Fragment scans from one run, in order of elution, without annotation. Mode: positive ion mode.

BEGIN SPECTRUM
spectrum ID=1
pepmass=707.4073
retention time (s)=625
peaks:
[675.898,0.086]
[692.183,0.085]
[695.753,0.080]
[703.140,0.092]
[703.240,0.085]
[704.461,0.106]
[705.003,0.138]
[705.472,0.088]
[705.907,0.116]
[707.407,1.000]
END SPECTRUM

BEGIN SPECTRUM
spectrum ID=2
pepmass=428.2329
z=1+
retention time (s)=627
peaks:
[427.926,0.006]
[428.232,1.000]
[428.335,0.019]
END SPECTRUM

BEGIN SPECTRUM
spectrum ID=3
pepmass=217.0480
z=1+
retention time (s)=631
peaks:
[57.070,0.137]
[84.960,0.532]
[122.967,0.341]
[136.981,0.565]
[166.952,0.409]
[166.995,0.435]
[170.934,0.209]
[180.947,1.000]
[180.986,0.050]
END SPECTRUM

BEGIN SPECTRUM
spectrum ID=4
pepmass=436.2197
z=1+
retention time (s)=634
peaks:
[145.019,0.245]
[189.041,0.283]
[233.073,0.224]
[330.663,0.308]
[392.186,0.222]
[404.207,0.433]
[414.205,0.413]
[420.210,0.235]
[421.215,0.241]
[436.224,1.000]
END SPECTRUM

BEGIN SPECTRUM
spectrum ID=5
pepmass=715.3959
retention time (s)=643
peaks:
[709.899,0.095]
[710.299,0.099]
[711.154,0.189]
[712.503,0.088]
[713.013,0.106]
[713.091,0.130]
[713.444,0.091]
[713.626,0.094]
[713.732,0.172]
[715.404,1.000]
END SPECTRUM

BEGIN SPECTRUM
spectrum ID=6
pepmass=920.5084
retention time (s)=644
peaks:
[674.378,0.098]
[753.861,0.094]
[841.718,0.095]
[856.599,0.096]
[893.585,0.100]
[911.567,0.094]
[916.751,0.097]
[917.321,0.096]
[917.664,0.108]
[920.510,1.000]
END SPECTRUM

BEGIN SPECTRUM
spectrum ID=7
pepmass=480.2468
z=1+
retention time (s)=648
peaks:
[199.090,0.145]
[233.073,0.159]
[259.088,0.126]
[277.095,0.140]
[303.114,0.109]
[313.177,0.084]
[414.203,0.154]
[458.224,0.251]
[458.259,0.125]
[480.245,1.000]
END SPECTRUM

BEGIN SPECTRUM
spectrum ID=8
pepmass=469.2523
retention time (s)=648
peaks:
[415.730,0.011]
[461.273,0.032]
[461.766,0.018]
[464.269,0.021]
[469.250,1.000]
END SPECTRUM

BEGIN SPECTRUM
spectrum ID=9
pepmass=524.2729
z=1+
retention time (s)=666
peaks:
[87.042,0.073]
[149.133,0.037]
[177.111,0.060]
[189.042,0.038]
[362.242,0.035]
[414.204,0.036]
[423.206,0.032]
[436.717,0.097]
[502.760,0.038]
[524.269,1.000]
END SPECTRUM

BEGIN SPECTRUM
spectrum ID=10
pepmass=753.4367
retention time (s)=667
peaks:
[688.434,0.036]
[714.034,0.036]
[727.381,0.035]
[733.896,0.036]
[745.562,0.036]
[749.212,0.044]
[751.251,0.043]
[751.428,0.050]
[751.832,0.043]
[753.435,1.000]
END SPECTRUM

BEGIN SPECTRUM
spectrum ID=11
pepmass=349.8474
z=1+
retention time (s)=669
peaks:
[83.088,0.132]
[117.139,0.146]
[182.159,0.152]
[196.086,0.175]
[218.099,0.191]
[262.124,0.206]
[277.097,0.141]
[284.137,0.128]
[321.123,0.126]
[349.848,1.000]
END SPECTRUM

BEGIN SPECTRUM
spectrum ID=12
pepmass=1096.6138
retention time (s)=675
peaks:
[787.888,0.054]
[788.704,0.054]
[848.951,0.053]
[861.926,0.056]
[938.720,0.053]
[939.481,0.038]
[982.730,0.055]
[1094.697,0.071]
[1095.103,0.042]
[1096.612,1.000]
END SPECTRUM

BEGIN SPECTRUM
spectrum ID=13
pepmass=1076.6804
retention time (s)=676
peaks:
[958.196,0.046]
[959.652,0.047]
[1009.014,0.046]
[1019.686,0.046]
[1040.920,0.046]
[1068.412,0.046]
[1070.456,0.046]
[1074.505,0.046]
[1074.752,0.046]
[1076.680,1.000]
END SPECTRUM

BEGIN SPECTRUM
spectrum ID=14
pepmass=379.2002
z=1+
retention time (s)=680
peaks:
[67.016,0.030]
[73.027,0.020]
[89.060,0.035]
[111.040,0.028]
[133.087,0.053]
[188.101,0.022]
[218.106,0.024]
[240.113,0.039]
[328.671,0.036]
[379.199,1.000]
END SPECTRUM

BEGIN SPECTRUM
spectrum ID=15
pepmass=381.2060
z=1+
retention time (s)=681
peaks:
[67.015,0.218]
[68.021,0.182]
[89.058,0.301]
[111.041,1.000]
[131.030,0.214]
[132.058,0.654]
[133.061,0.232]
[175.053,0.260]
[177.083,0.144]
[195.063,0.189]
END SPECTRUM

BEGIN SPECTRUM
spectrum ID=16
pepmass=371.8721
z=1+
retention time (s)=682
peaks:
[73.010,0.242]
[86.019,0.147]
[89.060,1.000]
[102.044,0.259]
[131.061,0.779]
[146.070,0.365]
[152.061,0.480]
[174.069,0.219]
[239.104,0.123]
[306.161,0.192]
END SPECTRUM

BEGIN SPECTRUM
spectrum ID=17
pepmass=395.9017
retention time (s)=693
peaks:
[89.059,0.022]
[155.097,0.019]
[166.091,0.011]
[177.114,0.019]
[188.103,0.017]
[221.139,0.033]
[309.196,0.012]
[344.144,0.011]
[393.205,0.011]
[395.901,1.000]
END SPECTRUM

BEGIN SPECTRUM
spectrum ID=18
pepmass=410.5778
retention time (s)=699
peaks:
[89.062,0.535]
[133.086,1.000]
[144.077,0.389]
[188.103,0.588]
[199.125,0.875]
[231.126,0.396]
[232.130,0.874]
[254.139,0.620]
[287.182,0.483]
[396.234,0.410]
END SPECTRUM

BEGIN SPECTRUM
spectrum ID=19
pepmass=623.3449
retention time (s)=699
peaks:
[87.046,0.006]
[133.086,0.011]
[166.092,0.015]
[188.101,0.015]
[262.127,0.015]
[336.208,0.009]
[378.968,0.009]
[615.357,0.009]
[616.798,0.016]
[623.343,1.000]
END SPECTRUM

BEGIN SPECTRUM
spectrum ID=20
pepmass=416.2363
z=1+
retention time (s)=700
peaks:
[64.006,0.125]
[73.065,0.154]
[86.022,0.113]
[89.060,1.000]
[131.060,0.583]
[133.087,0.389]
[144.078,0.125]
[174.074,0.118]
[196.084,0.181]
[218.102,0.110]
END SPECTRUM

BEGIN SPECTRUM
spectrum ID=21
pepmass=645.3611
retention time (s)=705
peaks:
[284.145,0.006]
[414.241,0.008]
[538.646,0.012]
[620.315,0.016]
[626.638,0.013]
[642.049,0.020]
[642.146,0.006]
[643.044,0.017]
[643.722,0.016]
[645.357,1.000]
END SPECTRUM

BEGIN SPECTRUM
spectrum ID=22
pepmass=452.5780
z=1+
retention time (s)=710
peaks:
[67.015,0.466]
[87.042,0.319]
[89.060,1.000]
[133.086,0.511]
[166.090,0.401]
[177.115,0.530]
[196.087,0.297]
[240.117,0.288]
[437.904,0.286]
[438.233,0.332]
END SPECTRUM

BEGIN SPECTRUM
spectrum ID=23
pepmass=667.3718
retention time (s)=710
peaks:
[166.089,0.005]
[592.329,0.006]
[637.371,0.011]
[637.873,0.014]
[659.387,0.007]
[661.300,0.014]
[663.927,0.013]
[667.370,1.000]
END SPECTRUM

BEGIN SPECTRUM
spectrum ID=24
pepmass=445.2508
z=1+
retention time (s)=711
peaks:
[86.019,0.113]
[89.060,1.000]
[131.061,0.616]
[133.086,0.407]
[146.071,0.131]
[152.061,0.141]
[174.071,0.238]
[196.087,0.261]
[218.101,0.221]
[284.140,0.230]
END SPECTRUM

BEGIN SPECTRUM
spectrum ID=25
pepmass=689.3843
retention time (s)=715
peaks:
[262.134,0.008]
[275.159,0.008]
[522.501,0.016]
[659.389,0.021]
[681.177,0.022]
[681.402,0.020]
[682.358,0.016]
[684.942,0.016]
[685.988,0.016]
[689.384,1.000]
END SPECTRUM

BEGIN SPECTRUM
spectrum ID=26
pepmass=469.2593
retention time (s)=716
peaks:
[154.065,0.017]
[177.056,0.014]
[243.115,0.015]
[254.144,0.011]
[272.149,0.009]
[461.907,0.012]
[462.258,0.011]
[462.926,0.012]
[463.255,0.024]
[469.260,1.000]
END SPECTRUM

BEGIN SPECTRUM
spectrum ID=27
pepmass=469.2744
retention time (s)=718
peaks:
[89.060,0.006]
[102.065,0.006]
[133.086,0.009]
[166.094,0.007]
[177.111,0.006]
[188.109,0.007]
[199.123,0.006]
[221.140,0.007]
[440.265,0.005]
[469.278,1.000]
END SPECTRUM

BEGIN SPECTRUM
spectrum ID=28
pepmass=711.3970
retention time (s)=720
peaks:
[177.111,0.023]
[223.134,0.007]
[637.361,0.007]
[681.394,0.031]
[681.885,0.007]
[706.142,0.016]
[706.951,0.016]
[707.522,0.016]
[709.215,0.016]
[711.397,1.000]
END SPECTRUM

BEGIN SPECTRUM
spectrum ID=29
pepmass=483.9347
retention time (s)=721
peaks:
[144.902,0.013]
[177.113,0.019]
[232.128,0.011]
[257.118,0.018]
[271.814,0.011]
[320.179,0.009]
[475.027,0.016]
[477.939,0.024]
[481.582,0.008]
[483.934,1.000]
END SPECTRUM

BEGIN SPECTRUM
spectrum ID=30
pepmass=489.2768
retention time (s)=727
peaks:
[117.090,0.010]
[133.086,0.011]
[175.084,0.021]
[219.116,0.009]
[276.163,0.011]
[395.883,0.019]
[422.069,0.017]
[474.254,0.009]
[484.296,0.010]
[489.277,1.000]
END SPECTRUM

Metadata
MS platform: 6545 Q-TOF LC/MS
Study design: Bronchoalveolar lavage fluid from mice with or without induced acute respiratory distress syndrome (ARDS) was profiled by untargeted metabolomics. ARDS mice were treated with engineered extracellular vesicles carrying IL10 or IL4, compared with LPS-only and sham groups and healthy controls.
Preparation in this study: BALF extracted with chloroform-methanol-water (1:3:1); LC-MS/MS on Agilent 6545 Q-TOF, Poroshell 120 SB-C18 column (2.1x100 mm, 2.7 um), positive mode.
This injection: run type: pooled QC
Study: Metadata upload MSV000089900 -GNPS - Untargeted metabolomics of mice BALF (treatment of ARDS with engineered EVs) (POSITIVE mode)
